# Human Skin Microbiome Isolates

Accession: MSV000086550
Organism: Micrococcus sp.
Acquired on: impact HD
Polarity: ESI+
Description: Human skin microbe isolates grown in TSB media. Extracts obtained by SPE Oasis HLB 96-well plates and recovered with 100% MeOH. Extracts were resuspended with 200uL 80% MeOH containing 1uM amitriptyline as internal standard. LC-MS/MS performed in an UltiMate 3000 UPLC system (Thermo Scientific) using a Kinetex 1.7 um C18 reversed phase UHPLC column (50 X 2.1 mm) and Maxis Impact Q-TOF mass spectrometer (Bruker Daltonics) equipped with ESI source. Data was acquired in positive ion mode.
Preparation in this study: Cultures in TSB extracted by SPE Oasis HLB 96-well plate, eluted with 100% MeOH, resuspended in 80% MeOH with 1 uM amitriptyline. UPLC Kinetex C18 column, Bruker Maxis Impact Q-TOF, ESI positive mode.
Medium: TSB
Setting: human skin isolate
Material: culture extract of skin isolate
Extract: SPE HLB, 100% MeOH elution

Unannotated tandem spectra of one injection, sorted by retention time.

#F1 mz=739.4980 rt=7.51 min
190.8813|0.018
194.9825|0.100
198.9523|0.025
269.1219|0.012
437.1880|0.018
453.2827|0.016
469.2795|0.019
483.2626|0.016
497.2674|0.182
498.2698|0.049
499.2712|0.018
551.5035|0.030
552.5137|0.015
563.4631|0.051
564.4713|0.032
565.4387|0.020
737.5204|0.019
739.4999|1.000

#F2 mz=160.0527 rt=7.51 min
115.0256|0.172
116.0287|0.063
117.0280|0.121
130.0391|1.000
131.0447|0.071
132.0541|0.293
133.0592|0.048
142.0387|0.124
143.0471|0.273
160.0523|0.400

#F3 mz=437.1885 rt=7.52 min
193.0693|0.054
229.1366|0.115
435.2198|0.055
435.2643|0.053
437.1860|1.000

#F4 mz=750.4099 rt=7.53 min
194.9841|0.101
198.9552|0.044
693.3503|0.051
709.3823|1.000
710.3848|0.434
711.3811|0.651
712.3815|0.228
713.3902|0.034

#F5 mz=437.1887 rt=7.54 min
70.0300|0.048
184.8665|0.058
229.1367|0.139
435.2207|0.075
437.1875|1.000

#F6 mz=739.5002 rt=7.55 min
190.8811|0.109
194.9839|0.251
198.9561|0.060
226.9356|0.047
255.2192|0.069
283.2480|0.062
299.2440|0.052
311.2911|0.043
340.3108|0.053
483.2485|0.052
497.2685|0.340
498.2771|0.042
551.5024|0.197
565.4351|0.043
736.5541|0.038
737.5126|0.127
739.4979|1.000

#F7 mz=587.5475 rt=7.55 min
80.9134|0.032
263.1265|0.030
558.0192|0.041
585.2800|0.025
585.4454|0.026
587.5477|1.000

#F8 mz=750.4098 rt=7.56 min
194.9833|0.051
198.9546|0.055
709.3827|1.000
710.3846|0.525
711.3829|0.471
712.3879|0.220
713.3923|0.036

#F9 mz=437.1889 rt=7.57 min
70.0304|0.086
123.0122|0.056
184.8687|0.056
229.1375|0.080
267.0957|0.082
326.1921|0.060
435.2325|0.093
437.1887|1.000

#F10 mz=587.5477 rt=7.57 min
283.2516|0.039
437.1865|0.035
475.9942|0.026
558.0133|0.081
586.0350|0.036
587.5491|1.000

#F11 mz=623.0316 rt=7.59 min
269.9246|0.042
289.9318|0.068
290.9164|0.040
331.9443|0.144
351.9504|0.076
353.9445|0.041
373.9536|0.038
393.9632|0.187
395.9607|0.045
411.9752|0.038
413.9706|0.140
415.9675|0.121
455.9813|0.175
457.9797|0.061
475.9905|0.212
477.9852|0.392
478.9818|0.043
540.0045|1.000
541.0067|0.082
558.0157|0.308
623.0325|0.895

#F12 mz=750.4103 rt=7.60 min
194.9810|0.053
579.4563|0.050
693.3506|0.032
709.3825|1.000
710.3866|0.497
711.3829|0.604
712.3853|0.217
713.3987|0.040

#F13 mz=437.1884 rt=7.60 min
184.8731|0.048
435.2020|0.085
437.1887|1.000

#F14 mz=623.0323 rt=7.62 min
269.9233|0.053
287.9342|0.054
289.9312|0.081
290.9144|0.049
291.9267|0.038
329.9469|0.043
331.9427|0.107
333.9387|0.039
351.9503|0.097
353.9471|0.049
373.9554|0.047
391.9673|0.039
393.9635|0.251
395.9590|0.046
413.9720|0.164
415.9674|0.136
455.9820|0.202
457.9791|0.065
475.9906|0.236
477.9851|0.352
540.0038|1.000
541.0085|0.076
558.0136|0.333
623.0317|0.905

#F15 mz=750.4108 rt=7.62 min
198.9541|0.037
579.4578|0.058
709.3824|1.000
710.3850|0.508
711.3832|0.529
712.3834|0.205
713.3876|0.041

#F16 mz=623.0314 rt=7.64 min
289.9319|0.065
290.9158|0.044
291.9246|0.048
311.9338|0.042
329.9477|0.043
331.9433|0.132
333.9394|0.054
351.9498|0.119
353.9467|0.050
371.9576|0.045
373.9569|0.051
393.9637|0.263
395.9580|0.045
413.9698|0.135
415.9655|0.195
455.9832|0.198
457.9769|0.069
475.9897|0.211
477.9857|0.384
540.0042|1.000
541.0073|0.102
558.0136|0.355
623.0317|0.904

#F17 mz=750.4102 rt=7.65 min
194.9823|0.055
198.9551|0.033
579.4584|0.048
709.3815|1.000
710.3869|0.447
711.3818|0.513
712.3834|0.205

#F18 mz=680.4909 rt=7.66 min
70.0333|0.020
115.0589|0.235
116.0415|0.043
159.0566|0.031
190.8828|0.026
195.0794|0.019
195.1204|0.019
198.9583|0.039
218.8996|0.024
297.2665|0.024
311.2861|0.032
325.0625|0.021
334.2260|0.066
351.2909|0.125
352.2753|0.057
366.1992|0.022
369.3020|0.105
370.3044|0.022
377.3098|0.038
395.3144|0.025
410.2682|0.045
411.2471|0.033
456.2733|0.188
457.2701|0.039
458.2752|0.021
551.3320|0.021
677.4296|0.029
677.4909|0.025
677.5751|0.023
680.4910|1.000

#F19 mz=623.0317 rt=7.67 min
269.9230|0.046
287.9370|0.054
289.9312|0.066
290.9141|0.041
311.9367|0.039
329.9493|0.059
331.9439|0.139
351.9504|0.074
353.9454|0.063
373.9580|0.045
393.9634|0.220
395.9608|0.044
413.9710|0.137
415.9657|0.131
455.9823|0.211
457.9782|0.076
475.9897|0.206
477.9835|0.339
478.9820|0.038
540.0040|1.000
541.0058|0.119
558.0140|0.321
559.0201|0.037
623.0316|0.882

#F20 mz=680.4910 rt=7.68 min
109.0684|0.024
115.0583|0.109
116.0433|0.023
159.0529|0.021
198.9561|0.028
311.2854|0.026
325.0673|0.014
333.2809|0.018
334.2241|0.053
351.2899|0.059
352.2808|0.044
359.2960|0.016
369.2328|0.023
369.3056|0.075
370.3074|0.024
377.3061|0.032
395.3191|0.020
410.2673|0.022
411.2515|0.032
412.2542|0.021
439.2465|0.039
456.2696|0.131
457.2776|0.031
458.2742|0.016
509.4508|0.017
677.3641|0.015
677.4324|0.021
677.4824|0.015
677.5862|0.026
680.4905|1.000

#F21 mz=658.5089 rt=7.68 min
114.0103|0.081
114.9942|0.052
119.9839|0.053
121.9991|0.317
150.0356|0.061
160.0195|0.859
161.0226|0.056
178.0309|0.167
179.0169|0.091
194.9825|0.267
196.0465|0.296
242.2325|0.149
266.2353|0.069
299.2471|0.058
312.2408|0.922
313.2593|0.174
344.2158|1.000
345.2167|0.330
346.2130|0.081
384.2481|0.145
385.2558|0.056
434.2853|0.159
445.2671|0.383
446.2728|0.109
460.2903|0.732
461.2898|0.224
467.4070|0.143
495.2640|0.093
655.4348|0.729
656.3577|0.047
656.4374|0.517

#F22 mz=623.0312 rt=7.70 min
125.9643|0.042
289.9304|0.043
290.9142|0.039
291.9272|0.045
329.9459|0.049
331.9435|0.097
333.9412|0.045
351.9491|0.091
353.9460|0.058
393.9626|0.227
413.9714|0.149
415.9656|0.137
455.9814|0.172
457.9766|0.058
475.9889|0.217
477.9858|0.388
478.9746|0.043
540.0035|1.000
541.0052|0.093
558.0139|0.288
623.0317|0.889

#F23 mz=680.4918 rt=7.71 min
70.0293|0.030
95.0537|0.027
115.0579|0.162
133.0723|0.042
159.0535|0.028
167.1231|0.028
195.1196|0.062
198.9538|0.023
297.2625|0.027
311.2801|0.031
312.2868|0.023
333.2876|0.026
334.2233|0.044
351.2926|0.114
352.2820|0.039
369.3029|0.129
377.3075|0.075
378.3015|0.025
381.1255|0.025
411.2477|0.034
456.2697|0.196
457.2766|0.056
677.4841|0.048
677.5748|0.047
678.5635|0.027
680.4923|1.000

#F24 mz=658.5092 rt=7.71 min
121.9997|0.153
123.0937|0.030
160.0194|0.212
178.0351|0.030
179.0148|0.059
194.9816|0.184
255.1218|0.054
295.1081|0.031
312.2404|0.196
313.2524|0.073
344.2141|0.209
345.2195|0.053
360.1814|0.031
417.2291|0.033
445.2668|0.340
446.2686|0.110
460.2928|0.813
461.2932|0.262
462.2961|0.070
467.4055|0.039
478.3052|0.050
495.2595|0.031
551.3371|0.034
655.4330|1.000
655.5357|0.041
656.4348|0.476

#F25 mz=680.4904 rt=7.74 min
64.9476|0.024
109.0727|0.029
115.0592|0.246
133.0709|0.042
151.1234|0.045
195.1197|0.113
198.9544|0.054
325.0572|0.038
333.2832|0.048
334.2248|0.045
351.2920|0.155
352.2753|0.058
353.2810|0.027
369.3063|0.074
377.3051|0.055
378.2934|0.029
381.1320|0.029
395.3180|0.059
397.3355|0.025
410.2623|0.031
456.2741|0.186
457.2836|0.043
677.4634|0.034
677.5464|0.033
677.5830|0.042
678.5877|0.043
680.4917|1.000

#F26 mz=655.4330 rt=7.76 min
115.0585|0.181
116.0427|0.043
116.0614|0.030
121.9996|0.051
160.0189|0.113
242.2311|0.030
283.2482|0.041
312.2437|0.106
344.2151|0.077
345.2157|0.032
351.2923|0.037
352.2878|0.063
353.2778|0.049
369.3035|0.053
370.3039|0.033
417.2318|0.041
443.2818|0.031
445.2664|0.243
446.2707|0.097
460.2903|0.926
461.2939|0.321
462.2918|0.040
652.5656|0.061
653.5673|0.030
655.4330|1.000

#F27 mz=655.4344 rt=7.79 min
70.0301|0.032
115.0581|0.245
116.0434|0.085
122.0013|0.040
141.0366|0.034
255.1214|0.041
311.2844|0.031
344.2122|0.038
351.2916|0.074
352.2934|0.083
353.2900|0.054
369.3059|0.057
370.3079|0.089
387.3166|0.034
417.2358|0.043
418.2379|0.033
443.2841|0.034
445.2639|0.220
446.2674|0.119
460.2917|0.953
461.2957|0.277
462.2912|0.096
463.2869|0.034
652.5742|0.101
653.5079|0.032
653.5741|0.059
655.4360|1.000

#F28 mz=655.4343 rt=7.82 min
107.9377|0.038
115.0590|0.377
184.8710|0.040
237.2081|0.066
238.2129|0.039
254.2353|0.037
255.1186|0.050
269.2304|0.064
273.1375|0.049
297.2740|0.071
312.2397|0.045
351.2906|0.101
352.2799|0.130
353.2783|0.066
360.1797|0.037
369.2971|0.062
370.3069|0.068
417.2351|0.036
418.2365|0.035
445.2660|0.410
446.2664|0.132
460.2896|0.998
461.2958|0.258
463.2989|0.057
478.3009|0.040
593.5037|0.038
594.4744|0.046
652.5681|0.121
653.5751|0.054
655.4331|1.000

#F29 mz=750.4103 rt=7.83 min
709.3825|1.000
710.3851|0.517
711.3814|0.542
712.3842|0.201

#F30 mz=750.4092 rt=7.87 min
709.3824|1.000
710.3854|0.471
711.3829|0.537
712.3853|0.203

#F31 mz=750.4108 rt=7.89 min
709.3824|1.000
710.3862|0.502
711.3832|0.573
712.3849|0.209
713.3848|0.040

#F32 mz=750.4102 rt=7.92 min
693.3524|0.038
709.3831|1.000
710.3857|0.515
711.3833|0.577
712.3846|0.224
713.3912|0.039

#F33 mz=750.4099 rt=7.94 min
709.3820|1.000
710.3855|0.493
711.3824|0.533
712.3849|0.209
713.3889|0.039

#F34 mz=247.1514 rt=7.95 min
83.0283|0.037
107.0313|0.107
124.0596|1.000
125.0620|0.054
148.0633|0.245
165.0916|0.088

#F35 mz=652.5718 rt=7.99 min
70.0304|0.071
88.0443|0.046
115.0586|1.000
116.0431|0.098
123.0147|0.042
125.0705|0.044
133.0725|0.103
237.0907|0.043
237.2033|0.141
254.2344|0.048
307.1479|0.044
333.2813|0.245
334.2772|0.044
348.1717|0.053
351.2904|0.620
352.2776|0.284
353.2821|0.048
369.3017|0.503
370.2935|0.081
387.3172|0.180
388.3150|0.049
397.3393|0.110
443.2915|0.062
460.2852|0.046
593.3962|0.048
593.4713|0.058
633.5530|0.073
648.4588|0.076
649.2767|0.047
649.4666|0.522
650.4690|0.104
652.5728|0.179

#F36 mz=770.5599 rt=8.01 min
158.9428|0.064
190.8820|0.042
194.9841|0.126
198.9567|0.184
226.9352|0.065
283.2510|0.900
284.2540|0.274
311.2848|1.000
312.2870|0.168
340.3109|0.395
341.3163|0.102
368.3442|0.309
369.3472|0.127
380.3069|0.093
408.3401|0.042
437.1941|0.098
475.2386|0.041
497.2261|0.056
646.5784|0.140
647.5775|0.044
688.5830|0.046
767.1450|0.044
767.3495|0.039
767.4843|0.263
768.4364|0.042
768.4894|0.115
770.5580|0.769

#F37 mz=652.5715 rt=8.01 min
70.0305|0.120
98.0303|0.041
111.0525|0.041
111.0859|0.043
114.0275|0.049
115.0583|1.000
116.0426|0.182
133.0714|0.119
141.0425|0.058
216.9027|0.043
226.9325|0.041
233.1043|0.041
237.2076|0.113
333.2803|0.165
334.3037|0.041
351.2926|0.670
352.2779|0.295
369.3029|0.577
370.3004|0.049
387.3160|0.114
397.3326|0.101
442.2959|0.075
443.2980|0.046
460.2965|0.041
648.4639|0.053
649.4639|0.240
649.7417|0.046
650.4644|0.111
652.5675|0.246

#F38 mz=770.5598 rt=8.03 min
158.9434|0.038
194.9816|0.103
198.9540|0.154
207.9392|0.032
216.9719|0.046
226.9298|0.042
283.2508|0.998
284.2538|0.117
311.2832|1.000
312.2899|0.203
313.2917|0.086
340.3109|0.325
341.3149|0.066
368.3476|0.365
369.3552|0.090
380.3042|0.110
408.3430|0.102
409.3412|0.034
601.5067|0.036
646.5822|0.073
647.5809|0.099
767.4841|0.238
768.4833|0.080
770.5613|0.715

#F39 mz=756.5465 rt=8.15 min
90.9450|0.036
149.0236|0.033
198.9555|0.134
216.9059|0.044
226.9324|0.056
283.2471|0.059
299.0456|0.039
311.2849|0.061
359.0310|0.042
370.3277|0.080
398.3568|0.103
676.5879|1.000
677.5897|0.552
678.5965|0.106
711.3813|0.175
712.3861|0.984
713.3885|0.263
714.3973|0.075
753.4675|0.178
754.4738|0.116

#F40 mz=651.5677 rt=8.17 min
115.0581|1.000
116.0424|0.136
123.0152|0.085
147.0933|0.082
159.0538|0.064
226.9330|0.114
237.2065|0.173
254.2397|0.061
283.2519|0.093
305.2839|0.090
333.2843|0.115
351.2939|0.675
352.2752|0.167
353.2804|0.095
369.3028|0.301
370.3031|0.181
397.3412|0.145
648.4647|0.328
648.7424|0.119
649.4673|0.064
651.5656|0.412
